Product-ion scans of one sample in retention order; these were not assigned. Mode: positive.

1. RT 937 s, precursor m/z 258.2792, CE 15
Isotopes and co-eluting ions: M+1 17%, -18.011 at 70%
Peak m/z: 80.049 84.053 114.919 123.121 129.071 172.091 188.089 258.276
abundance: 46 100 62 79 64 51 46 51

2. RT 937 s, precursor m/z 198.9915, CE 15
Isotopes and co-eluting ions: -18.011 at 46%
Peak m/z: 127.059 143.073 165.068 173.097
abundance: 100 86 79 57

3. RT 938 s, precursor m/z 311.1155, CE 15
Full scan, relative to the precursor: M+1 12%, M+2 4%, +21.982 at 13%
Peak m/z: 54.011 63.979 65.040 93.035 96.079 125.069 129.070 149.027 157.100 168.095 175.019 177.124 179.998 194.010 214.141 234.968 255.078 268.100 282.219 284.828 304.116
abundance: 47 24 19 32 60 24 22 100 25 45 32 25 31 31 59 29 42 22 26 24 21

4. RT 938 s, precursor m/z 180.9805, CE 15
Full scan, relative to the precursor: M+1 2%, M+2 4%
Peak m/z: 65.039 77.041 121.024 121.030 133.032 139.055 149.019 149.026 150.026 154.064 164.041 164.070
abundance: 25 39 21 100 38 67 15 28 27 56 21 21

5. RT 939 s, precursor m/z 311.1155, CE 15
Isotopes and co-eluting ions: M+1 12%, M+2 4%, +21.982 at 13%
Peak m/z: 82.065 91.052 103.055 107.088 113.080 146.115 150.024 153.090 181.005 183.120 203.084 212.202 235.006 239.086 240.082 249.154 253.746 263.946 268.272 297.002 298.041
abundance: 77 49 53 40 38 32 100 83 77 59 32 30 34 51 34 30 34 62 77 68 30

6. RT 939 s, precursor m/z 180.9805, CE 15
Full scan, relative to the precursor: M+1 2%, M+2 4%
Peak m/z: 79.056 115.058 146.096 163.039
abundance: 40 100 47 43

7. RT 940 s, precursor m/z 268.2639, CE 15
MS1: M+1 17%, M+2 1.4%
Peak m/z: 52.949 53.024 54.910 60.969 63.078 68.002 68.891 71.083 77.968 80.967 88.939 99.918 101.966 105.073 106.081 108.950 109.069 109.101 118.065 141.072 165.070 166.892 168.967 169.008 169.996 184.041 191.063 202.074 213.039 221.855 226.042 233.145 238.934 244.896 246.043 250.797
abundance: 71 97 53 49 61 53 51 97 100 85 79 56 53 66 51 64 69 62 59 67 85 61 89 58 66 56 56 56 94 87 59 54 54 79 56 56

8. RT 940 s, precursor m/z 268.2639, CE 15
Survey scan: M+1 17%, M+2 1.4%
Peak m/z: 81.070 128.048 133.076 143.088 147.117 158.086 159.826 160.116 165.071 169.069 181.082 181.155 185.041 189.109 189.127 192.065 194.010 198.938 213.005 213.128 224.080 225.070 226.036 226.100 235.149 238.166 241.067 242.071 253.072 268.264
abundance: 9 16 11 7 8 14 7 16 11 24 8 10 10 10 16 9 8 10 13 7 6 9 16 6 10 7 13 8 7 100

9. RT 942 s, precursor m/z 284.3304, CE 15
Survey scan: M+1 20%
Peak m/z: 68.928 85.898 101.071 111.907 114.951 129.051 130.924 132.863 136.829 139.053 150.823 159.825 160.082 160.152 167.077 176.966 180.083 180.889 181.080 181.088 181.195 184.881 187.962 194.995 196.904 206.794 208.235 219.132 221.114 226.141 235.199 235.933 257.248 259.941 268.172 284.331
abundance: 3 3 3 2 3 3 3 3 3 3 6 3 7 4 3 9 11 3 3 3 3 3 3 3 3 3 4 4 4 3 3 3 3 5 3 100

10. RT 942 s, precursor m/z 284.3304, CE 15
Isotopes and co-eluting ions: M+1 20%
Peak m/z: 65.038 79.056 121.102 131.084 132.082 138.914 152.057 153.063 165.074 179.090 180.078 180.083 181.081 183.086 185.085 186.004 186.103 197.101 197.129 212.027 212.917 225.097 226.096 228.104 229.106 237.130 238.044 238.212 239.125 240.230 240.782 241.061 244.833 254.067 257.067 284.331
abundance: 1 3 1 1 2 2 1 2 4 2 2 6 1 3 2 2 3 3 2 2 1 4 1 4 1 3 1 3 2 2 3 2 1 2 2 100

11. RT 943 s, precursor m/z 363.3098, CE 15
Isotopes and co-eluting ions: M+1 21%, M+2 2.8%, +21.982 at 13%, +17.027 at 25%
Peak m/z: 59.981 71.015 71.048 81.069 105.069 133.104 144.978 178.889 183.104 205.060 206.853 231.091 239.177 243.097 254.176 290.293 291.104 295.171 305.151 306.178 307.275 334.163
abundance: 59 70 55 61 52 32 66 57 100 43 41 41 59 59 52 32 82 89 55 36 61 59

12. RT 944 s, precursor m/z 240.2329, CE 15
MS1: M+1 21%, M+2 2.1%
Peak m/z: 73.028 73.888 78.885 89.043 89.954 91.056 102.996 110.059 113.032 117.009 117.072 120.053 122.098 157.073 162.837 163.192 168.150 170.050 173.065 173.070 174.976 177.957 182.981 190.115 192.986 197.043 200.917 206.009 210.990 214.849 218.877 226.937 230.749 235.224 236.998 240.230
abundance: 79 45 43 44 66 37 42 34 58 60 35 61 40 45 77 47 61 47 38 35 32 47 48 45 40 32 42 79 50 77 73 100 39 63 63 40

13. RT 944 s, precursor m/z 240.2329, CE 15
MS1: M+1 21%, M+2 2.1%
Peak m/z: 129.075 150.031 153.077 157.100 158.098 159.009 164.156 167.127 168.067 184.233 193.021 210.986 213.123 224.087 240.235
abundance: 26 11 13 19 21 29 22 27 18 16 15 23 12 22 100

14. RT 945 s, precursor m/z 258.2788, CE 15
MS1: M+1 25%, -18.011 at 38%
Peak m/z: 91.055 121.077 142.075 143.073 147.087 147.117 149.136 157.091 172.093 184.075 188.077 210.901 240.267 240.274 258.279
abundance: 60 52 69 100 43 86 74 45 74 40 76 55 74 55 80

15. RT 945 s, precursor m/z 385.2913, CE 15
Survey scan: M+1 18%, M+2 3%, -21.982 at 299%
Peak m/z: 105.067 121.101 123.117 153.055 158.082 172.905 196.976 206.108 206.195 229.085 243.189 264.162 265.099 280.831 282.244 284.300 290.115 296.331 302.124 331.834 355.067 370.202 385.292
abundance: 8 9 6 10 7 5 8 7 11 8 10 7 6 6 31 12 10 6 14 14 6 10 100

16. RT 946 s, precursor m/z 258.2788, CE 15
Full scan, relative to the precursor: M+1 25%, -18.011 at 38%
Peak m/z: 106.064 118.076 129.074 130.061 146.023 185.056 185.100 198.100 203.115 214.168 215.082 225.065 226.934 232.102 240.263 241.267 258.279
abundance: 56 56 27 26 37 24 37 21 24 37 64 34 41 69 28 50 100

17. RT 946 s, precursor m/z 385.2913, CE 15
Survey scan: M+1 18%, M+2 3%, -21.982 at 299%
Peak m/z: 79.056 91.053 136.021 157.915 160.079 161.861 165.093 166.096 171.089 175.100 187.125 208.134 215.182 248.198 266.995 281.261 284.252 289.008 311.331 326.266 346.136 370.780 371.141 385.290
abundance: 36 47 19 25 26 66 27 23 65 30 57 25 23 35 42 22 23 52 100 29 30 27 21 39

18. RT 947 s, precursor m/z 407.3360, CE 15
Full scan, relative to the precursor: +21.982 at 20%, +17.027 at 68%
Peak m/z: 64.984 86.898 133.084 135.043 138.093 159.119 184.954 227.187 227.197 230.136 237.197 239.887 249.153 258.800 272.765 274.192 290.790 304.146 338.353 340.134 349.183 353.115 357.928 359.090 385.931 391.175
abundance: 27 29 33 45 51 27 82 36 58 35 40 51 44 85 67 65 60 29 100 60 45 38 87 27 49 35

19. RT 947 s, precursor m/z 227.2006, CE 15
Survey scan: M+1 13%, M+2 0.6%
Peak m/z: 58.067 68.042 167.074 187.149 189.115 210.152 212.089 215.165 227.200
abundance: 24 15 23 21 66 34 42 27 100

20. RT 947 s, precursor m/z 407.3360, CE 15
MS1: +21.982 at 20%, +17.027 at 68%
Peak m/z: 186.897 189.127 194.845 196.122 207.852 227.201 269.896 300.879 305.022 347.274 354.221 356.731 375.327 376.039 388.346 389.306 400.067 407.335
abundance: 76 38 38 62 36 49 62 51 62 100 42 60 49 40 62 33 87 78

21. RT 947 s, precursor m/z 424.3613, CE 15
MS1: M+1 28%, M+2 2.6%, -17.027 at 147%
Peak m/z: 75.047 133.087 133.103 188.071 194.138 215.133 219.147 227.202 239.203 240.152 249.970 253.106 253.194 262.095 275.252 292.150 324.331 325.324 325.336 348.065 361.219 363.243 381.237 390.288 393.264 394.168 406.245 408.756 410.303
abundance: 25 53 14 24 14 41 18 20 30 55 15 42 19 48 14 13 100 14 68 19 16 52 13 21 51 31 17 24 22

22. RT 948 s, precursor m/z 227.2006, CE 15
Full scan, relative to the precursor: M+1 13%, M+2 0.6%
Peak m/z: 67.054 81.072 85.885 91.055 104.049 107.061 115.055 128.063 129.074 130.889 143.084 144.100 157.078 167.071 180.984 182.067 186.106 200.122 212.244 227.197
abundance: 15 22 14 26 22 44 37 30 22 57 34 17 14 45 25 17 19 27 17 100

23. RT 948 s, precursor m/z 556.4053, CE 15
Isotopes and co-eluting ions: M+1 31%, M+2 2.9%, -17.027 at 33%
Peak m/z: 81.035 89.060 91.055 227.201 228.206 241.964 255.230 299.142 321.068 388.152 389.283 401.180 421.902 516.482 521.208
abundance: 3 2 3 100 18 2 3 2 2 2 3 3 3 2 4

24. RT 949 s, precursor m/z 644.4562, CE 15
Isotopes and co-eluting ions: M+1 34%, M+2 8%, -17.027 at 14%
Peak m/z: 73.029 105.108 133.084 227.200 228.204 229.208 264.853 332.182 338.277 355.328 397.712 478.356 543.509 556.924 578.062 588.845 609.192 627.428 628.436 629.435 644.450
abundance: 3 4 4 100 15 2 3 2 3 2 2 2 4 2 4 2 3 10 7 4 4

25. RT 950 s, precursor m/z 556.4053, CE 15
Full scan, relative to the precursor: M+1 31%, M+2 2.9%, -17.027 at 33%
Peak m/z: 227.200 228.200 228.206 283.259 390.285 449.215
abundance: 100 5 10 4 3 2

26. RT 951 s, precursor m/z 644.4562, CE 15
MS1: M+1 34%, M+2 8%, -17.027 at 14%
Peak m/z: 89.059 227.201 228.200 228.206 627.429
abundance: 3 100 5 7 5

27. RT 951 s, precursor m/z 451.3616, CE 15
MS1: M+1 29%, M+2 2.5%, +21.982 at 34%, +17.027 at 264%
Peak m/z: 89.061 105.881 123.118 145.029 161.109 172.116 189.088 195.117 213.023 213.872 214.071 226.810 227.194 227.201 228.199 228.208 249.145 271.907 274.739 327.380 332.265 343.133 349.257 349.289 360.170 389.168 393.215 394.318 400.085 409.264 409.278 409.430 412.469 415.180 423.277 447.706
abundance: 9 18 8 8 8 7 38 9 12 8 14 7 37 100 38 16 7 7 8 11 10 7 9 11 10 10 17 7 10 10 9 8 17 26 7 17

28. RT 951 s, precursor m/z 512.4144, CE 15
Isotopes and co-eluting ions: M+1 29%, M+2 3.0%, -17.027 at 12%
Peak m/z: 89.060 90.062 125.132 139.863 168.143 177.110 178.112 186.034 227.200 228.203 228.209 237.810 240.271 268.810 270.801 270.811 277.093 286.798 312.805 314.799 315.797 330.795 359.799 360.802 378.220 389.284 404.791 404.802 422.476 449.797 453.178 453.349 495.353 495.387 495.400 496.387
abundance: 14 2 3 2 2 3 4 5 100 25 5 5 3 2 3 7 2 3 4 19 6 3 3 3 3 4 12 3 4 2 3 2 3 3 2 5

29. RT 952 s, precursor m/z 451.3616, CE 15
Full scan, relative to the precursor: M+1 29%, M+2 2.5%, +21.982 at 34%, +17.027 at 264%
Peak m/z: 79.054 85.099 95.089 124.008 135.116 155.074 161.097 171.118 191.107 224.795 227.200 227.207 227.235 228.200 228.206 228.751 241.805 306.210 315.187 315.842 332.258 348.253 352.281 367.117 369.277 372.284 379.239 389.360 396.310 401.082 421.188 427.123 451.358
abundance: 4 5 5 4 9 8 5 6 7 4 100 20 10 25 4 9 4 4 4 7 7 5 12 4 4 8 4 6 6 5 4 7 7

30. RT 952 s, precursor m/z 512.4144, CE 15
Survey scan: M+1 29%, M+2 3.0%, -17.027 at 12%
Peak m/z: 89.060 133.087 145.084 182.105 227.200 228.198 228.205 228.216 240.155 240.268 270.806 314.797 315.800 327.201 328.199 404.795 422.482 423.484 449.792 450.784 495.381
abundance: 5 6 2 3 100 4 13 3 2 3 7 12 5 5 3 8 3 2 6 2 6

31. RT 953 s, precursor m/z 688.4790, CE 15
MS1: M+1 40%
Peak m/z: 69.071 153.088 177.112 179.108 189.088 189.125 214.131 220.860 227.201 228.203 231.134 259.149 671.447 671.466 688.489
abundance: 3 2 2 2 2 3 2 3 100 22 2 2 11 2 10

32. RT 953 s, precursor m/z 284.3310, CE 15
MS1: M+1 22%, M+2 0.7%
Peak m/z: 55.910 67.051 78.876 89.016 96.919 114.877 135.047 137.015 138.164 141.039 141.055 147.825 156.930 179.149 182.909 191.086 191.995 207.909 210.073 213.043 214.110 222.264 225.225 228.897 237.897 239.049 240.231 241.226 243.025 248.206 250.908 252.140 253.065 264.891 267.088 284.330
abundance: 4 3 3 4 3 6 2 4 3 3 3 6 3 3 7 3 3 3 3 4 4 3 3 4 3 3 4 3 3 4 2 4 2 3 4 100

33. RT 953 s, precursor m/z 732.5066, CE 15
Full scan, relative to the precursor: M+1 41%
Peak m/z: 81.070 87.044 91.053 133.089 144.114 177.109 227.200 228.101 228.205 264.271 331.139 337.095 340.293 370.352 385.768 408.500 435.315 509.152 511.361 517.356 523.005 545.477 594.815 619.147 629.353 643.894 653.417 701.541 715.474 715.487 715.543 716.479 716.496 717.495 718.440 732.502
abundance: 2 4 2 3 2 2 100 3 12 2 2 3 4 3 3 2 3 3 3 3 3 4 7 3 4 4 2 2 6 4 2 9 4 3 3 8

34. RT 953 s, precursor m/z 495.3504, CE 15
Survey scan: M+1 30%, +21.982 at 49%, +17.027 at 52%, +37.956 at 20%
Peak m/z: 69.071 93.069 99.044 109.103 115.077 126.953 128.873 184.073 197.096 208.885 225.743 227.042 227.201 227.237 227.824 228.190 228.202 247.169 282.157 307.195 312.800 314.798 317.736 322.185 330.792 359.787 359.800 370.802 422.255 431.518 439.208 449.792 460.980 463.376 465.100 471.215
abundance: 5 5 3 3 3 3 3 3 3 4 3 3 100 3 3 3 8 4 5 5 5 3 8 6 3 3 4 3 7 3 4 3 4 4 3 8

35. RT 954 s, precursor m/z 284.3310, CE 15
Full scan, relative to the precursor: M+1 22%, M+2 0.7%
Peak m/z: 107.090 120.082 132.080 134.107 141.973 146.096 155.087 160.115 161.097 165.065 178.066 178.967 191.083 201.096 226.111 228.028 228.038 242.120 267.128 280.222 284.331
abundance: 2 3 1 2 2 1 1 1 2 1 2 2 1 1 2 1 2 2 1 1 100

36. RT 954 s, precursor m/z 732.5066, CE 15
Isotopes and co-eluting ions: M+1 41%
Peak m/z: 71.085 89.060 99.055 103.859 133.086 157.133 188.105 227.194 227.202 228.204 255.316 283.182 316.261 437.757 445.382 459.155 463.386 505.525 537.837 543.808 583.404 609.332 621.794 660.161 687.391 700.344 700.464 704.057 715.487 716.481 716.493 717.487 732.507
abundance: 2 14 3 6 4 3 3 13 100 13 2 4 2 4 5 3 2 3 3 3 2 3 3 3 5 2 6 7 6 5 11 5 13

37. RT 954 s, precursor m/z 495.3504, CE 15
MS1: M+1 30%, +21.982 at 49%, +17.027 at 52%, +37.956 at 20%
Peak m/z: 89.059 97.101 99.081 125.095 188.077 193.817 196.882 217.123 227.202 228.201 254.145 275.328 280.268 353.144 360.920 374.130 400.820 426.292 447.794 466.286 479.495
abundance: 4 5 3 3 2 3 3 3 100 12 4 8 3 3 2 2 3 4 3 6 2

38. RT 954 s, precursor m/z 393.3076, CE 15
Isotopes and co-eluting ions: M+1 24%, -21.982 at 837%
Peak m/z: 84.090 115.054 126.055 132.105 135.082 149.024 154.058 179.143 182.095 192.223 225.802 227.204 240.884 247.081 269.264 290.246 309.305 316.174 323.257 324.266 335.298 335.308 377.452
abundance: 55 50 31 93 43 76 76 45 36 29 29 68 33 38 33 33 29 43 40 100 31 49 34

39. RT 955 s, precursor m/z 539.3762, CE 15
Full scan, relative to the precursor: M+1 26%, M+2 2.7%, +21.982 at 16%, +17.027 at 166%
Peak m/z: 89.062 105.068 136.110 145.104 147.120 151.028 168.866 188.078 198.104 204.079 209.038 226.193 227.199 227.932 228.201 228.205 269.794 271.799 284.135 296.823 299.807 315.182 315.723 326.961 343.014 366.361 389.285 417.034 427.232 475.310 477.210 484.245 486.694
abundance: 8 8 4 7 7 4 5 4 4 6 5 4 100 4 4 10 3 5 5 6 4 5 4 7 5 6 3 5 5 5 8 5 3

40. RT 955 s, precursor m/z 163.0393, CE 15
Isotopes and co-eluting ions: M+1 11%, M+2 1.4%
Peak m/z: 92.026 107.073 120.022 122.075 133.032 135.044 161.108 163.042
abundance: 56 100 79 56 46 49 69 72

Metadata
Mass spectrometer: Waters SYNAPT G2-S
